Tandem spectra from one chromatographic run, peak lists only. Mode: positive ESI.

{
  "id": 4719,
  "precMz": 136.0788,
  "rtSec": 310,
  "peaks": [[119.0378, 100], [92.0252, 40], [91.0531, 25], [65.0383, 11], [94.0449, 11], [68.0509, 7], [77.0410, 7], [109.0140, 7]]
}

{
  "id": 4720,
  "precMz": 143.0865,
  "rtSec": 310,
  "peaks": [[97.0810, 100], [40.9605, 40], [70.0643, 40], [86.9119, 40], [119.0439, 40], [43.0212, 20], [44.0523, 20], [59.0102, 20], [83.0027, 20], [84.9137, 20], [92.0171, 20], [136.0703, 20], [42.0333, 17], [44.9778, 17], [48.0250, 17], [51.0604, 17], [54.0318, 17], [55.0760, 17], [56.0503, 17], [56.9747, 17], [57.9109, 17], [58.0672, 17], [59.9989, 17], [90.1248, 17], [95.0589, 17], [96.0728, 17], [97.9275, 17], [98.0667, 17], [98.9818, 17], [100.9052, 17], [101.9724, 17], [104.9039, 17], [107.0058, 17], [107.1439, 17], [109.0155, 17], [109.9537, 17]]
}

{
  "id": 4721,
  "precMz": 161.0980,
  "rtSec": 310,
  "peaks": [[42.0351, 100], [74.0605, 96], [56.0503, 91], [71.0618, 39], [57.0352, 27], [98.0611, 19], [99.0587, 16], [70.0667, 13], [102.0590, 11], [76.0401, 10], [100.0416, 10], [58.0661, 9], [72.0450, 8], [43.0175, 8], [84.0456, 5], [117.0711, 5]]
}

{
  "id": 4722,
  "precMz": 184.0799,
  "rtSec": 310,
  "peaks": [[86.0975, 100], [125.0033, 100], [82.9989, 45], [56.0513, 25], [71.0749, 25], [98.9860, 25], [111.0069, 18], [45.0381, 12], [60.0838, 12], [101.0096, 12], [104.1123, 12], [117.0695, 12], [138.0876, 12], [42.0360, 6], [57.0394, 6], [58.0650, 6], [74.0714, 6], [77.0928, 6], [78.0297, 6], [81.0439, 6], [84.9706, 6], [101.9738, 6], [119.0485, 6], [121.0627, 6], [124.0279, 6], [155.2011, 6], [157.0008, 6], [160.8346, 6], [163.9418, 6], [166.0665, 6], [175.9157, 6], [57.9634, 5], [136.0769, 5], [136.8732, 5], [137.8318, 5], [138.8964, 5]]
}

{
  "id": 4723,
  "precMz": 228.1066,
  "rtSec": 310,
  "peaks": [[110.0746, 100], [156.0795, 23], [93.0459, 17], [111.0573, 17], [60.0860, 12], [83.0603, 12], [40.9299, 6], [73.0289, 6], [84.0817, 6], [85.0886, 6], [95.0671, 6], [98.0319, 6], [128.9336, 6], [138.9411, 6], [161.1342, 6], [164.0930, 6], [182.0941, 6], [183.0873, 6], [189.9157, 6], [207.2059, 6], [209.1972, 6], [213.7670, 6], [214.2028, 6], [215.2201, 6], [153.1820, 5], [154.8598, 5], [156.9779, 5], [157.9956, 5], [160.0051, 5], [162.0489, 5], [162.9554, 5], [163.0864, 5], [165.0936, 5], [165.9977, 5], [167.8789, 5], [168.1485, 5]]
}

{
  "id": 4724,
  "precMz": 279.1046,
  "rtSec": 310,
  "peaks": [[149.0273, 100], [201.0538, 20], [57.0702, 15], [178.8806, 6]]
}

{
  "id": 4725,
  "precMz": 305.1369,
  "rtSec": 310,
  "peaks": [[150.0568, 100], [243.1310, 61], [270.0920, 61], [149.0256, 57], [244.1181, 57], [112.0920, 46], [124.0795, 46], [226.1085, 46], [232.1135, 46], [120.0612, 34], [199.0918, 34], [214.0979, 34], [242.1065, 34], [261.1527, 34], [279.1044, 34], [110.0790, 23], [121.0333, 23], [140.0831, 23], [156.0847, 23], [200.0925, 23], [40.9632, 11], [57.0649, 11], [59.0318, 11], [95.0603, 11], [111.0958, 11], [120.9127, 11], [122.0621, 11], [134.0663, 11], [156.2024, 11], [162.0864, 11], [163.2066, 11], [176.0742, 11], [183.8602, 11], [191.0815, 11], [196.0359, 11], [201.0478, 11]]
}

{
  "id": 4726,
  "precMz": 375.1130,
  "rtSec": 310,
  "peaks": [[176.8826, 100], [214.1061, 25], [243.1332, 25], [276.8339, 25], [375.1107, 25], [70.0443, 13], [93.0960, 13], [147.0933, 13], [160.9006, 13], [167.9117, 13], [226.1042, 13], [259.0968, 13], [275.2531, 13], [276.2169, 13], [281.1131, 13], [286.0736, 13], [244.3048, 11], [244.7795, 11], [245.0478, 11], [247.0318, 11], [248.0489, 11], [252.0289, 11], [253.8640, 11], [271.3199, 11], [273.1750, 11], [275.9928, 11], [277.0444, 11], [277.7044, 11], [278.2715, 11], [279.0809, 11], [279.7151, 11], [282.8358, 11], [283.0864, 11], [284.9575, 11], [285.1591, 11], [285.8027, 11]]
}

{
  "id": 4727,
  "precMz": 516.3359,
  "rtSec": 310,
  "peaks": [[516.3331, 100], [417.2596, 23], [253.1726, 6], [257.1685, 5], [86.0988, 4], [399.2491, 4], [176.8844, 3], [225.1290, 3], [115.0951, 2], [178.8788, 2], [197.1374, 2], [229.1597, 2], [274.2003, 2], [316.7903, 2], [370.2543, 2], [470.3378, 2], [498.3223, 2], [42.0032, 1], [76.9744, 1], [112.0920, 1], [156.1198, 1], [160.9077, 1], [169.0957, 1], [175.1300, 1], [199.2465, 1], [215.1479, 1], [236.1649, 1], [243.1441, 1], [276.8807, 1], [283.9714, 1], [322.1986, 1], [336.9805, 1], [371.2636, 1], [376.8247, 1], [381.2407, 1], [387.2462, 1]]
}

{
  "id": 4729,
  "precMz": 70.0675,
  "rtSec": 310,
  "peaks": [[70.0690, 100], [68.0521, 17], [43.0562, 11], [53.0405, 11], [41.0397, 6], [42.9447, 6], [44.0505, 6], [65.4344, 6], [42.0077, 5], [44.9279, 5], [48.0542, 5], [49.0422, 5], [49.9429, 5], [50.9360, 5], [56.9948, 5], [58.8128, 5], [58.9605, 5], [59.1917, 5], [59.3756, 5], [60.0043, 5], [60.3466, 5], [60.6210, 5], [61.0957, 5], [61.2980, 5], [61.5414, 5], [62.1958, 5], [62.6166, 5], [63.5564, 5], [64.0582, 5], [64.4491, 5], [64.7813, 5], [66.2292, 5], [67.0242, 5]]
}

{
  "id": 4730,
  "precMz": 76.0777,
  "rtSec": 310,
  "peaks": [[58.0672, 100], [42.0351, 11]]
}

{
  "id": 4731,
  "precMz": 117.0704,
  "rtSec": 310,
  "peaks": [[42.0351, 100], [71.0701, 30], [70.0655, 9]]
}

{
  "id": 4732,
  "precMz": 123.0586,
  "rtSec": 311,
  "peaks": [[80.0513, 100], [42.0360, 94], [78.0359, 40], [41.0253, 22], [53.0416, 7], [70.0643, 7], [71.0737, 7], [77.0385, 7], [123.0594, 7]]
}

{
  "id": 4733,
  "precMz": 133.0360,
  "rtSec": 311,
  "peaks": [[44.0505, 100], [44.9797, 100], [61.0122, 100], [51.0685, 50], [53.0283, 50], [59.0231, 50], [72.0008, 50], [73.9964, 50], [74.1004, 50], [87.0259, 50], [102.0207, 50], [105.0508, 50], [122.0310, 50], [123.9950, 50], [124.1578, 50], [40.9911, 43], [41.9895, 43], [43.0313, 43], [48.0600, 43], [49.0087, 43], [49.9707, 43], [56.9206, 43], [57.9184, 43], [58.0565, 43], [59.9445, 43], [61.9666, 43], [62.9361, 43], [91.0236, 43], [92.0481, 43], [92.9808, 43], [95.9227, 43], [100.0248, 43], [101.0351, 43], [102.8912, 43], [104.0305, 43], [108.0711, 43]]
}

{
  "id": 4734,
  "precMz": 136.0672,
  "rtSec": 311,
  "peaks": [[119.0393, 100], [136.0654, 66], [67.0311, 45], [92.0292, 29], [91.0557, 24], [65.0417, 11], [94.0422, 11], [107.0538, 7], [109.0155, 7]]
}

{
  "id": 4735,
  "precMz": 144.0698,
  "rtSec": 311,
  "peaks": [[119.0378, 100], [43.0184, 67], [70.0643, 33], [113.0298, 33], [136.0638, 33], [40.0660, 29], [45.0532, 29], [49.9677, 29], [50.9922, 29], [52.0554, 29], [52.8994, 29], [54.9968, 29], [55.9756, 29], [57.0734, 29], [59.9836, 29], [61.9965, 29], [62.9473, 29], [67.0564, 29], [77.0422, 29], [77.9875, 29], [81.8734, 29], [83.0257, 29], [83.9774, 29], [84.0817, 29], [97.0077, 29], [98.0611, 29], [99.0559, 29], [102.9255, 29], [106.0412, 29], [107.0349, 29], [108.1120, 29], [108.8938, 29], [110.0466, 29], [111.1136, 29], [112.1366, 29], [112.9058, 29]]
}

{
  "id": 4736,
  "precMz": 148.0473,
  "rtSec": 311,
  "peaks": [[74.0085, 100], [88.0238, 24], [46.9972, 22], [102.0050, 18], [44.9806, 8], [120.0150, 5]]
}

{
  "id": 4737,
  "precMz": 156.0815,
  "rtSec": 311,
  "peaks": [[110.0716, 100], [83.0603, 33], [93.0486, 33], [82.0554, 20], [111.0602, 20], [74.0049, 13], [81.0464, 13], [40.9623, 7], [42.0378, 7], [45.0070, 7], [56.0545, 7], [70.9635, 7], [71.0749, 7], [72.0629, 7], [84.0856, 7], [86.0871, 7], [88.0199, 7], [95.0630, 7], [96.0618, 7], [108.0288, 7], [138.0595, 7], [43.9684, 6], [66.9299, 6], [70.0702, 6], [74.9874, 6], [77.8858, 6], [78.0359, 6], [78.9823, 6], [104.8823, 6], [108.8996, 6], [109.0361, 6], [113.1135, 6], [114.9489, 6], [115.1011, 6], [118.0402, 6], [119.1053, 6]]
}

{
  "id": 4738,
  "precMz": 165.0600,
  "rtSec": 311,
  "peaks": [[83.0014, 100], [111.0099, 43], [101.0082, 16], [77.0385, 6], [95.0589, 6], [110.0746, 6], [119.0501, 6], [123.0422, 6], [124.0263, 6]]
}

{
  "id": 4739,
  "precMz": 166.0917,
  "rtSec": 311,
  "peaks": [[120.0827, 100], [103.0552, 47], [94.0695, 41], [121.0920, 30], [77.0422, 13], [83.0014, 13], [84.0005, 13], [93.0730, 13], [111.0099, 10], [112.0072, 10], [73.0301, 6], [79.0547, 6], [102.0107, 6], [110.0642, 6], [138.0562, 6], [151.0725, 6]]
}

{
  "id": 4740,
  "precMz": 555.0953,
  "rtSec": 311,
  "peaks": [[555.0903, 100], [120.0858, 28], [103.0581, 19], [166.0901, 19], [73.0325, 9], [86.0558, 9], [91.0276, 9], [102.0022, 9], [135.9277, 9], [155.9408, 9], [176.8807, 9], [223.7499, 9], [242.7739, 9], [264.0358, 9], [293.7595, 9], [330.0101, 9], [332.8680, 9], [358.8239, 9], [359.6923, 9], [368.1372, 9], [394.8833, 9], [396.1550, 9], [403.0067, 9], [427.7717, 9], [438.2291, 9], [446.8797, 9], [478.6984, 9], [495.0462, 9], [497.5195, 9], [501.4991, 9], [355.7451, 8], [356.4001, 8], [357.2178, 8], [409.0385, 8], [411.1673, 8], [411.9742, 8]]
}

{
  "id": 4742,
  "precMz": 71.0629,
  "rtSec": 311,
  "peaks": [[54.6171, 100], [40.5228, 50], [42.0351, 50], [61.2265, 50], [65.4311, 50], [40.0269, 43], [43.0231, 43], [46.0692, 43], [47.9607, 43], [50.0771, 43], [52.0484, 43], [53.9565, 43], [56.0671, 43], [57.2445, 43], [57.7464, 43], [58.0394, 43], [58.4051, 43], [58.5566, 43], [58.9671, 43], [59.7597, 43], [59.8694, 43], [60.0958, 43], [60.4810, 43], [60.6068, 43], [60.9530, 43], [62.8615, 43], [63.5206, 43], [64.5948, 43], [65.9151, 43]]
}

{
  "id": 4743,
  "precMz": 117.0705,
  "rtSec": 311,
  "peaks": [[42.0351, 100], [71.0702, 17], [70.0667, 5]]
}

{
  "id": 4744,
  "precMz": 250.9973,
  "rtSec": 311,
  "peaks": [[223.9793, 100], [216.1181, 58], [71.0726, 44], [176.8808, 44], [94.9357, 33], [196.9778, 33], [42.0315, 11], [45.0344, 11], [47.8975, 11], [49.9399, 11], [50.0403, 11], [59.0491, 11], [76.0537, 11], [78.9349, 11], [86.0989, 11], [126.0442, 11], [127.9637, 11], [136.0639, 11], [138.0398, 11], [178.0791, 11], [186.0755, 11], [188.1363, 11], [192.8594, 11], [206.1413, 11], [207.1130, 11], [247.8212, 11], [250.9972, 11], [166.0196, 9], [167.8790, 9], [168.7926, 9], [169.1177, 9], [170.8750, 9], [171.0789, 9], [171.8776, 9], [175.8357, 9], [176.0687, 9]]
}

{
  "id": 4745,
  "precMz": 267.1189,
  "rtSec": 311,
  "peaks": [[110.0747, 100], [156.0831, 39], [176.0911, 23], [84.0457, 16], [98.9860, 16], [155.1224, 16], [249.1149, 16], [54.0329, 8], [63.0723, 8], [68.9874, 8], [69.9186, 8], [86.1067, 8], [95.0261, 8], [112.0891, 8], [148.0853, 8], [151.0588, 8], [176.8846, 8], [204.1064, 8], [205.1196, 8], [216.1222, 8], [217.2186, 8], [221.1154, 8], [222.9457, 8], [233.1619, 8], [250.0896, 8], [166.0631, 7], [179.9934, 7], [182.1929, 7], [183.1045, 7], [183.8089, 7], [184.1501, 7], [186.1235, 7], [187.2391, 7], [188.1344, 7], [188.7710, 7], [188.9680, 7]]
}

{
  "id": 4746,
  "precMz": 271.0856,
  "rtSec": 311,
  "peaks": [[152.0761, 100], [134.0615, 67], [149.0721, 67], [176.1097, 67], [49.0540, 33], [109.0523, 33], [110.0717, 33], [123.0532, 33], [124.0953, 33], [135.0706, 33], [140.0716, 33], [144.8250, 33], [150.0586, 33], [154.0600, 33], [166.0540, 33], [175.0929, 33], [191.0894, 33], [194.1007, 33], [204.1726, 33], [207.1049, 33], [210.0723, 33], [219.0909, 33], [220.0864, 33], [169.8807, 29], [173.9659, 29], [177.0715, 29], [178.2179, 29], [179.1497, 29], [184.9252, 29], [185.8743, 29], [186.0180, 29], [187.1410, 29], [188.7865, 29], [190.2356, 29], [191.8965, 29], [193.1054, 29]]
}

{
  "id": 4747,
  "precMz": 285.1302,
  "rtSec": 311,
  "peaks": [[110.0747, 100], [156.0849, 60], [60.0457, 40], [253.0766, 40], [70.0479, 20], [81.0743, 20], [87.0168, 20], [94.0450, 20], [96.1005, 20], [99.0574, 20], [107.9295, 20], [130.0564, 20], [132.9638, 20], [146.0521, 20], [150.0362, 20], [153.1108, 20], [179.0688, 20], [184.0318, 20], [189.1033, 20], [193.2304, 20], [211.0818, 20], [223.9751, 20], [244.8720, 20], [249.2835, 20], [257.7483, 20], [262.1804, 20], [197.9988, 17], [199.0107, 17], [199.8581, 17], [204.1064, 17], [206.1897, 17], [206.9553, 17], [207.0988, 17], [208.8905, 17], [209.2584, 17], [210.2700, 17]]
}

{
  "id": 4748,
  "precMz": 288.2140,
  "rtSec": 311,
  "peaks": [[86.0989, 100], [70.0655, 80], [175.1283, 60], [110.0747, 40], [115.0967, 40], [44.0580, 20], [60.0555, 20], [97.0825, 20], [98.9790, 20], [130.1077, 20], [136.0803, 20], [140.0616, 20], [153.0100, 20], [156.1182, 20], [158.1035, 20], [209.1181, 20], [224.2360, 20], [229.1620, 20], [235.1360, 20], [271.1928, 20], [186.1177, 17], [186.8316, 17], [187.9320, 17], [188.2289, 17], [189.1806, 17], [192.0678, 17], [197.8644, 17], [200.2000, 17], [202.1095, 17], [203.1197, 17], [203.9779, 17], [204.8358, 17], [205.0149, 17], [206.1817, 17], [208.9048, 17], [209.9827, 17]]
}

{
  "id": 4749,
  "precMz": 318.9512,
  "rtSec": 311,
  "peaks": [[62.0607, 100], [84.0483, 100], [130.0532, 100], [160.9043, 100], [40.9596, 50], [44.0505, 50], [64.0662, 50], [69.9562, 50], [72.0856, 50], [82.9170, 50], [94.9357, 50], [98.0709, 50], [103.8572, 50], [110.9922, 50], [122.0296, 50], [147.0644, 50], [153.0743, 50], [157.0520, 50], [161.0255, 50], [176.8790, 50], [208.9495, 50], [223.0716, 50], [246.7228, 50], [255.1489, 50], [261.1597, 50], [294.8253, 50], [42.9512, 43], [46.0215, 43], [50.0632, 43], [207.9025, 43], [229.8134, 43], [236.1241, 43], [240.2886, 43], [241.0931, 43], [242.7566, 43], [247.2905, 43]]
}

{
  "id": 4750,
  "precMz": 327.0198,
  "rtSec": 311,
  "peaks": [[98.9874, 100], [80.9769, 10], [174.9944, 10], [64.8866, 5], [70.9636, 5], [72.0820, 5], [98.0459, 5], [110.1086, 5], [121.9318, 5], [131.8673, 5], [156.9693, 5], [160.9007, 5], [162.8999, 5], [164.9529, 5], [165.2130, 5], [176.8790, 5], [185.9395, 5], [188.9796, 5], [244.8654, 5], [251.0395, 5], [289.1723, 5], [298.3420, 5], [321.0420, 5], [216.2234, 4], [218.1226, 4], [219.1471, 4], [223.1955, 4], [225.1039, 4], [225.2241, 4], [236.7637, 4], [236.8848, 4], [237.0579, 4], [237.2505, 4], [238.8312, 4], [241.0953, 4], [246.1206, 4]]
}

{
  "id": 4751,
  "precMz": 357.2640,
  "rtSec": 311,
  "peaks": [[84.0818, 100], [183.1464, 12], [316.2155, 12], [46.9211, 6], [54.9041, 6], [84.9746, 6], [98.9874, 6], [117.0696, 6], [131.9416, 6], [139.1815, 6], [169.9118, 6], [174.0642, 6], [191.0622, 6], [211.1329, 6], [231.0679, 6], [257.9695, 6], [225.1081, 5], [226.0727, 5], [227.1919, 5], [231.9959, 5], [234.1307, 5], [234.7978, 5], [238.1194, 5], [240.1427, 5], [241.0495, 5], [242.1220, 5], [243.2057, 5], [244.9006, 5], [257.2454, 5], [262.9684, 5], [263.9767, 5], [264.1936, 5], [266.8018, 5], [268.3098, 5], [271.1210, 5], [273.2983, 5]]
}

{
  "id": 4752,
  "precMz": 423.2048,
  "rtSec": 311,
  "peaks": [[176.8808, 100], [136.0803, 31], [70.0644, 20], [154.0286, 20], [157.0961, 20], [167.0897, 20], [185.0972, 20], [223.1136, 20], [316.8231, 20], [357.2739, 20], [70.9281, 10], [74.9510, 10], [112.0296, 10], [131.8221, 10], [144.0700, 10], [144.8876, 10], [163.9905, 10], [175.2250, 10], [178.8958, 10], [183.1578, 10], [196.0046, 10], [210.1294, 10], [211.7991, 10], [213.0958, 10], [224.1476, 10], [231.8932, 10], [239.0897, 10], [251.0573, 10], [262.9205, 10], [278.2764, 10], [282.1959, 10], [282.7793, 10], [298.8253, 10], [326.1411, 10], [333.7149, 10], [347.1828, 10]]
}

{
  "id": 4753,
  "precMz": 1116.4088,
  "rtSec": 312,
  "peaks": [[1116.4208, 100], [137.0690, 11], [561.5829, 11], [930.4964, 11], [159.0184, 6], [163.0309, 6], [183.7765, 6], [188.2385, 6], [191.9374, 6], [205.9860, 6], [221.2534, 6], [224.9099, 6], [239.2440, 6], [249.0794, 6], [253.7276, 6], [264.2873, 6], [328.1365, 6], [334.1284, 6], [351.9096, 6], [365.9324, 6], [380.9776, 6], [390.3363, 6], [393.7729, 6], [398.6880, 6], [454.9944, 6], [543.8967, 6], [554.5942, 6], [681.4163, 6], [682.1576, 6], [709.0587, 6], [721.4883, 6], [821.7729, 6], [828.5430, 6], [835.1702, 6], [870.5467, 6], [872.4718, 6]]
}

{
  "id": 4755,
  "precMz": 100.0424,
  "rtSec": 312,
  "peaks": [[41.0253, 100], [42.0342, 100], [43.0185, 100], [49.0609, 100], [43.9275, 86], [47.0618, 86], [48.0688, 86], [55.0625, 86], [58.9056, 86], [59.0577, 86], [60.0795, 86], [66.9334, 86], [67.0657, 86], [69.0365, 86], [69.9009, 86], [70.0773, 86], [71.9508, 86], [77.0657, 86], [79.8779, 86], [80.8834, 86], [85.9347, 86], [86.0754, 86], [91.9741, 86], [95.9435, 86], [98.0598, 86]]
}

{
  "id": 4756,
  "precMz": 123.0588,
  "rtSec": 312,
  "peaks": [[80.0513, 100], [42.0360, 68], [78.0360, 53], [41.0262, 19], [53.0385, 19], [123.0595, 14], [40.0242, 9], [51.0243, 9], [82.0580, 9], [95.0535, 9], [96.0467, 9], [50.0164, 5], [54.9906, 5], [77.0410, 5], [81.0465, 5], [102.9968, 5], [106.0283, 5], [107.0524, 5], [108.0727, 5]]
}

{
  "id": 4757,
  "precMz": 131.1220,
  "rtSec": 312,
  "peaks": [[72.0820, 100], [43.0194, 19], [55.0563, 6], [60.0468, 5]]
}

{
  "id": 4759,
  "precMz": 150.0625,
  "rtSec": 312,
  "peaks": [[61.0112, 100], [56.0503, 68], [74.0255, 17], [76.0034, 8], [87.0299, 8], [102.0576, 6], [44.9788, 5], [45.9863, 5], [58.9951, 5], [84.0470, 5], [85.0303, 5]]
}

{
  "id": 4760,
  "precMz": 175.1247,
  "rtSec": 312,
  "peaks": [[70.0667, 100], [130.0676, 12], [74.0074, 9], [56.0535, 6], [60.0610, 6], [61.0145, 6], [73.0097, 6], [98.0640, 6], [132.0417, 6]]
}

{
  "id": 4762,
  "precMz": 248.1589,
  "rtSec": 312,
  "peaks": [[85.0303, 100], [87.0456, 62], [103.0439, 30], [70.0679, 21], [60.0828, 16], [144.1037, 8], [43.0212, 4], [45.0363, 4], [57.0341, 4], [59.0491, 4], [69.0715, 4], [90.0568, 4], [96.0949, 4], [97.1060, 4], [98.9888, 4], [106.0992, 4], [107.0378, 4], [132.0740, 4], [137.0690, 4], [230.1864, 4], [238.9051, 4], [248.1554, 4]]
}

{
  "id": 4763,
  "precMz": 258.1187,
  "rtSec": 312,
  "peaks": [[98.9776, 100], [130.0548, 62], [84.0457, 62], [54.9843, 7], [70.0691, 7], [86.1015, 7], [97.0299, 7], [102.0619, 7], [112.9881, 7], [116.0864, 7], [124.0467, 7], [124.9971, 7], [129.0694, 7], [131.1099, 7], [153.0795, 7], [159.1194, 7], [164.1201, 7], [167.0951, 7], [181.0792, 7], [184.0738, 7], [229.7367, 7], [246.9635, 7], [252.2746, 7], [178.1128, 6], [178.8488, 6], [179.8558, 6], [180.2216, 6], [182.9334, 6], [186.0487, 6], [187.9956, 6], [188.1479, 6], [188.8348, 6], [193.2187, 6], [193.9559, 6], [195.0849, 6], [196.0794, 6]]
}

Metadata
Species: Homo sapiens
Instrument: ABI Sciex 6600 TripleTOF
Sample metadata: material: breast cancer cells; genotype: wild type; strain: MCF-7; chromatography: Reversed phase; ACQUITY UPLC BEH Amide (100 x 2.1mm,1.7um)
Project: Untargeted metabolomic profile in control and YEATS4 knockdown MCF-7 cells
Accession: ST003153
